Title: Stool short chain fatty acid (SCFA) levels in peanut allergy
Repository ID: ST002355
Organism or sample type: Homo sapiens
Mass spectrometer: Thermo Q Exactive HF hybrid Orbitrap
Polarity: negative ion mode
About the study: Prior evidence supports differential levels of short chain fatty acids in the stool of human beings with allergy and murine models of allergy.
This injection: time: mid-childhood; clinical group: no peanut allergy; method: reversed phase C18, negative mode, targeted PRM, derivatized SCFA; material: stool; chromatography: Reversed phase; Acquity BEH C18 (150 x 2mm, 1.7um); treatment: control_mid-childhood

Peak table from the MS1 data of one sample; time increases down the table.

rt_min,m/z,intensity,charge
5.57,211.0970,4.9e3,-
5.57,221.8001,3.9e3,-
5.57,327.8592,3.7e3,-
5.58,323.9091,5.2e3,-
5.58,336.8906,4.4e3,-
5.58,392.9514,7.9e3,-
5.58,316.8872,4.7e3,-
5.58,387.1145,4.3e3,-
5.58,154.0135,5.1e3,-
5.58,207.9755,4.0e3,-
5.58,279.1098,4.0e3,-
5.59,235.9897,9.9e3,-
5.59,220.9654,9.8e3,-
5.59,400.9092,9.5e3,-
5.59,334.8805,4.1e3,-
5.60,184.0971,4.1e3,-
5.60,390.8918,4.5e3,-
5.61,252.0624,1.2e4,-
5.61,438.8737,3.7e3,-
5.61,255.9217,6.0e3,-
5.61,216.9089,4.0e3,-
5.61,405.8762,3.6e3,-
5.61,162.9815,3.6e3,-
5.62,402.8987,4.3e3,-
5.62,199.0969,4.2e3,-
5.62,249.9184,3.8e3,-
5.62,175.9678,6.2e3,-
5.62,354.8956,5.0e3,-
5.62,164.0344,3.9e3,-
5.63,464.8785,4.4e3,-
5.63,288.9531,3.9e3,-
5.63,159.1017,5.4e3,-
5.63,237.9073,5.2e3,-
5.63,342.9474,4.9e3,-
5.63,395.9085,4.5e3,-
5.63,185.0060,4.3e3,-
5.63,385.8677,3.6e3,-
5.63,385.9388,3.6e3,-
5.64,401.8852,7.2e3,-
5.64,180.8120,5.9e3,-
5.64,329.1367,5.9e3,-
5.64,373.9052,4.0e3,-
5.64,180.9226,5.7e3,-
5.65,492.8056,4.4e3,-
5.66,235.9901,1.0e4,-
5.66,174.9964,7.3e3,-
5.66,336.1679,6.1e3,-
5.66,308.1251,5.8e3,-
5.66,387.1146,4.2e3,-
5.67,276.9220,4.1e3,-
5.67,336.8906,4.5e3,-
5.67,179.0341,4.5e3,-
5.67,198.8846,4.4e3,-
5.67,171.0191,3.9e3,-
5.67,289.8902,3.6e3,-
5.67,321.9115,5.0e3,-
5.67,213.9819,5.0e3,-
5.67,390.9014,4.7e3,-
5.67,286.9697,4.5e3,-
5.68,197.0279,1.7e4,-
5.69,227.0380,8.1e3,-
5.69,176.9222,6.9e3,-
5.69,325.9063,4.1e3,-
5.70,194.1034,1.8e4,-
5.70,246.9650,1.3e4,-
5.70,311.9344,8.1e3,-
5.70,240.8705,4.5e3,-
5.70,235.8612,1.2e4,-
5.70,440.8895,6.5e3,-
5.70,179.0645,5.5e3,-
5.70,240.9024,5.0e3,-
5.71,157.8714,1.0e4,-
5.71,489.8709,5.5e3,-
5.71,174.9965,7.0e3,-
5.72,226.9969,1.6e4,-
5.72,322.9041,1.2e4,-
5.72,227.9814,1.1e4,-
5.72,296.0559,9.9e3,-
5.72,172.9363,9.0e3,-
5.72,228.9598,7.8e3,-
5.72,159.9809,6.8e3,-
5.72,374.9064,1.6e4,-
5.72,236.7586,1.2e4,-
5.72,174.9141,8.6e3,-
5.72,320.8908,7.6e3,-
5.73,322.8866,1.1e4,-
5.73,368.8896,1.1e4,-
5.73,295.9776,9.1e3,-
5.73,327.8590,8.2e3,-
5.73,234.0493,2.5e4,-
5.73,343.0012,1.8e4,-
5.73,273.0920,1.6e4,-
5.73,298.9696,1.6e4,-
5.73,311.1668,1.5e4,-
5.73,288.9003,1.1e4,-
5.73,288.9366,1.1e4,-
5.73,371.9828,2.4e4,-
5.73,335.8961,9.1e3,-
5.74,322.9136,1.3e4,-
5.74,411.0626,1.2e4,-
5.75,433.1330,2.1e4,-
5.75,231.0305,2.0e4,-
5.75,399.9570,1.5e4,-
5.75,179.0644,1.4e4,-
5.75,407.9704,1.1e4,-
5.75,450.0711,1.6e4,-
5.76,410.9889,2.4e4,-
5.76,329.1544,2.0e4,-
5.76,315.0116,1.9e4,-
5.76,214.8786,1.9e4,-
5.76,368.9637,1.5e4,-
5.76,372.9019,1.5e4,-
5.76,307.0013,1.5e4,-
5.76,331.9695,2.4e4,-
5.76,390.1249,2.3e4,-
5.76,194.7751,2.0e4,-
5.76,334.9112,1.8e4,-
5.76,339.9824,1.7e4,-
5.76,340.0027,1.7e4,-
5.76,448.0704,1.4e4,-
5.76,430.1140,2.3e4,-
5.76,453.0543,2.3e4,-
5.76,309.0474,2.1e4,-
5.76,226.9176,2.1e4,-
5.76,300.9318,2.1e4,-
5.76,200.1650,1.9e4,-
5.77,301.9842,2.4e4,-
5.77,150.0186,2.3e4,-
5.77,157.8713,1.9e4,-
5.77,228.9631,1.4e4,-
5.77,243.9466,2.4e4,-
5.77,425.0984,2.4e4,-
5.77,324.1200,2.1e4,-
5.77,254.9262,1.6e4,-
5.77,322.9041,1.4e4,-
5.77,181.0438,1.1e4,-
5.78,277.0940,2.1e4,-
5.78,237.1070,2.0e4,-
5.78,328.9507,2.1e4,-
5.78,285.0920,1.9e4,-
5.78,176.9595,1.7e4,-
5.78,317.9511,1.7e4,-
5.78,209.0754,1.5e4,-
5.78,322.9136,1.3e4,-
5.78,297.9775,1.2e4,-
5.79,474.9542,1.9e4,-
5.79,394.8909,1.5e4,-
5.79,231.0305,1.5e4,-
5.79,194.7761,2.5e4,-
5.79,193.3407,2.2e4,-
5.79,199.0064,2.2e4,-
5.79,252.9963,1.9e4,-
5.79,368.9637,1.4e4,-
5.79,235.8613,1.3e4,-
5.80,265.9506,2.6e4,-
5.80,447.0523,2.4e4,-
5.80,199.8988,1.6e4,-
5.80,325.9009,1.5e4,-
5.80,154.9226,1.5e4,-
5.80,191.1075,1.4e4,-
5.80,282.0731,1.4e4,-
5.80,185.4059,8.3e3,-
5.80,181.0801,1.6e4,-
5.80,429.1202,1.6e4,-
5.80,360.1314,1.4e4,-
5.80,293.9820,9.7e3,-
5.81,159.8928,1.0e4,-
5.81,303.9825,9.2e3,-
5.81,176.9221,7.8e3,-
5.82,294.9428,2.0e4,-
5.82,154.9177,1.9e4,-
5.82,356.8305,1.3e4,-
5.82,287.9055,1.3e4,-
5.82,229.8739,1.3e4,-
5.82,408.0436,1.2e4,-
5.82,218.9818,1.1e4,-
5.82,228.9024,1.0e4,-
5.82,176.8164,2.0e4,-
5.82,309.8699,1.4e4,-
5.82,188.2235,1.3e4,-
5.82,153.9322,1.3e4,-
5.82,311.9928,1.0e4,-
5.82,180.9294,8.5e3,-
5.82,200.9325,1.8e4,-
5.82,309.8794,1.6e4,-
5.82,424.8180,1.1e4,-
5.82,321.9423,9.8e3,-
5.82,214.8786,8.9e3,-
5.82,291.9512,8.2e3,-
5.82,295.9505,6.8e3,-
5.83,401.1707,2.3e4,-
5.83,196.9462,2.0e4,-
5.83,188.9324,1.4e4,-
5.83,334.9112,1.3e4,-
5.83,157.8711,1.2e4,-
5.83,228.9631,1.1e4,-
5.83,201.9317,1.0e4,-
5.83,351.9007,7.5e3,-
5.83,227.9814,6.3e3,-
5.83,224.9988,1.6e4,-
